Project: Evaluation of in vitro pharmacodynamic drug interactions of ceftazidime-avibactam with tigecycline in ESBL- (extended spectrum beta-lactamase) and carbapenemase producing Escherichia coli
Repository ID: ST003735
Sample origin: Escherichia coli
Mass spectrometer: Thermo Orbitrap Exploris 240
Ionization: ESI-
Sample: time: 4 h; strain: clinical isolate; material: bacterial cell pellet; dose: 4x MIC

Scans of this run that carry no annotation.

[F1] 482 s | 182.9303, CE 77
<pre>
[115.3598, 878],
[113.9716, 1000],
[90.0931, 771],
[60.3119, 821]
</pre>

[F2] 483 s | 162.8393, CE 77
<pre>
[61.9884, 1000],
[40.1228, 388]
</pre>

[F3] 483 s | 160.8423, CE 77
<pre>
[134.3630, 925],
[114.7981, 949],
[97.5930, 920],
[82.9680, 1000],
[61.4267, 976],
[58.0650, 833]
</pre>

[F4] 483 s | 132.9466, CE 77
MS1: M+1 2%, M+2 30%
<pre>
[112.8417, 142],
[59.0140, 1000]
</pre>

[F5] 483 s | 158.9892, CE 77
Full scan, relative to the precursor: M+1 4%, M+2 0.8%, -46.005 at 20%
<pre>
[114.9203, 29],
[97.0662, 28],
[61.0184, 60],
[59.0140, 1000]
</pre>

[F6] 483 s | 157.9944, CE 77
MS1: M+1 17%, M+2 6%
<pre>
[143.7486, 39],
[143.0570, 40],
[108.6084, 34],
[71.3341, 39],
[60.0173, 987],
[59.0139, 1000],
[57.1747, 33],
[54.7188, 40]
</pre>

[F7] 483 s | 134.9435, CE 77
<pre>
[92.0257, 907],
[59.0139, 1000]
</pre>

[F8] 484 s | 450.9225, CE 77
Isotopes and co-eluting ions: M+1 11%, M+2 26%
<pre>
[256.7997, 22],
[156.9911, 291],
[59.0139, 1000]
</pre>

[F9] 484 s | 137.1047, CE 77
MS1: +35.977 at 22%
<pre>
[137.1048, 1000],
[68.4556, 47],
[55.9238, 44]
</pre>

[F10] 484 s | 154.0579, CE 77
<pre>
[152.5448, 80],
[95.4951, 82],
[60.5172, 68],
[50.4030, 70],
[47.9996, 1000],
[43.3368, 70],
[42.1240, 68]
</pre>

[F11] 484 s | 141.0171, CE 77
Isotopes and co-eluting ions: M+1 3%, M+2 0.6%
<pre>
[59.0139, 1000]
</pre>

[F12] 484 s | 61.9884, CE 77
<pre>
[61.9885, 1000],
[45.9935, 80]
</pre>

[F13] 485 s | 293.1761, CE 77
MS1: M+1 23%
<pre>
[236.1046, 534],
[221.1540, 1000],
[220.1470, 636],
[103.9229, 152],
[69.0034, 132]
</pre>

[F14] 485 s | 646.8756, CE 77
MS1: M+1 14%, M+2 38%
<pre>
[254.9682, 24],
[156.9910, 1000]
</pre>

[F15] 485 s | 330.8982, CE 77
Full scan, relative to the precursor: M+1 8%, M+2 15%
<pre>
[233.1965, 214],
[134.9444, 793],
[117.8995, 261],
[59.0141, 1000]
</pre>

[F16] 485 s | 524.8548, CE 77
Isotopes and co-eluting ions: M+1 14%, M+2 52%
<pre>
[461.1949, 146],
[196.1918, 116],
[189.8573, 133],
[156.9908, 193],
[132.9465, 1000],
[66.8817, 129],
[59.0140, 460],
[55.9080, 137]
</pre>

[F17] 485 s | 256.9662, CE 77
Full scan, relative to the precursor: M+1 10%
<pre>
[212.1699, 48],
[93.1162, 51],
[84.0708, 48],
[59.0139, 1000]
</pre>

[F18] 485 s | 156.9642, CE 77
<pre>
[59.0139, 1000]
</pre>

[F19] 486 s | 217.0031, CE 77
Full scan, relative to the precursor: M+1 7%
<pre>
[217.0038, 87],
[174.9925, 282],
[148.0053, 28],
[59.0139, 1000]
</pre>

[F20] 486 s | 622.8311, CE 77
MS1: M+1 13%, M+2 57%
<pre>
[547.0215, 120],
[403.0103, 97],
[169.1918, 105],
[156.9912, 271],
[132.9467, 1000]
</pre>

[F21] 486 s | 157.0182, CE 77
<pre>
[59.0139, 1000]
</pre>

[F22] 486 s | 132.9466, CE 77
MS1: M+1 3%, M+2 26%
<pre>
[108.2572, 80],
[59.0140, 1000]
</pre>

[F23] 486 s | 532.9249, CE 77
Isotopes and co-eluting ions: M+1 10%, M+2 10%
<pre>
[279.3083, 147],
[213.1526, 139],
[141.0169, 793],
[59.0139, 1000]
</pre>

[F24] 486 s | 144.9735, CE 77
<pre>
[101.0606, 152],
[59.0140, 479],
[45.8369, 114],
[44.9982, 1000],
[44.8332, 114]
</pre>

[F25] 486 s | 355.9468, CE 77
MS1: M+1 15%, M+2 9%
<pre>
[321.1248, 172],
[305.1310, 163],
[61.9885, 498],
[60.0171, 318],
[59.0138, 1000]
</pre>

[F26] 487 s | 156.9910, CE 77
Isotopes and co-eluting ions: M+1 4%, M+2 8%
<pre>
[59.0139, 1000]
</pre>

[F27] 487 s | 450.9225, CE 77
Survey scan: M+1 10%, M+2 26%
<pre>
[156.9911, 423],
[59.0139, 1000]
</pre>

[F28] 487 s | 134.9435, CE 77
<pre>
[92.0256, 713],
[64.9096, 244],
[59.0139, 1000]
</pre>

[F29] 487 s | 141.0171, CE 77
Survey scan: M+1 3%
<pre>
[59.0139, 1000]
</pre>

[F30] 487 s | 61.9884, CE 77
<pre>
[61.9885, 1000],
[45.9935, 66]
</pre>

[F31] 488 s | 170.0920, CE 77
<pre>
[170.0918, 682],
[153.0656, 1000],
[72.0095, 355],
[70.9458, 140]
</pre>

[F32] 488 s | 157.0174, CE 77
<pre>
[59.0139, 1000]
</pre>

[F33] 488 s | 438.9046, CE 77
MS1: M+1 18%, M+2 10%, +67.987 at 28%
<pre>
[224.9572, 245],
[128.0126, 263],
[83.1175, 268],
[59.0140, 1000]
</pre>

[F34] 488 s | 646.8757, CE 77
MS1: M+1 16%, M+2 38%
<pre>
[156.9911, 1000]
</pre>

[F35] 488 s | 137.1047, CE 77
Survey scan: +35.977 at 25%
<pre>
[137.1047, 1000],
[90.3441, 59],
[87.9108, 55],
[57.5027, 58],
[46.0541, 57],
[42.0926, 65],
[40.2221, 62]
</pre>

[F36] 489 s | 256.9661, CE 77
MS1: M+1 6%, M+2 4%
<pre>
[164.6010, 49],
[126.4630, 48],
[59.0139, 1000],
[58.6390, 50],
[58.5427, 52]
</pre>

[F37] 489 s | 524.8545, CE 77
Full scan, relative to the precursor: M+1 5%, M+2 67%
<pre>
[473.9269, 184],
[457.3669, 178],
[437.9725, 158],
[353.4136, 178],
[132.9467, 1000],
[95.9151, 146],
[59.0140, 628]
</pre>

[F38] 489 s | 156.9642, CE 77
<pre>
[59.0140, 1000]
</pre>

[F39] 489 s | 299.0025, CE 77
<pre>
[242.4564, 139],
[201.0260, 511],
[146.6680, 125],
[134.0680, 132],
[91.3541, 151],
[68.4243, 123],
[59.0140, 1000]
</pre>

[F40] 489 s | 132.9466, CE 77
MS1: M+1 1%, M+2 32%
<pre>
[94.7155, 99],
[59.0139, 1000],
[41.8685, 113]
</pre>
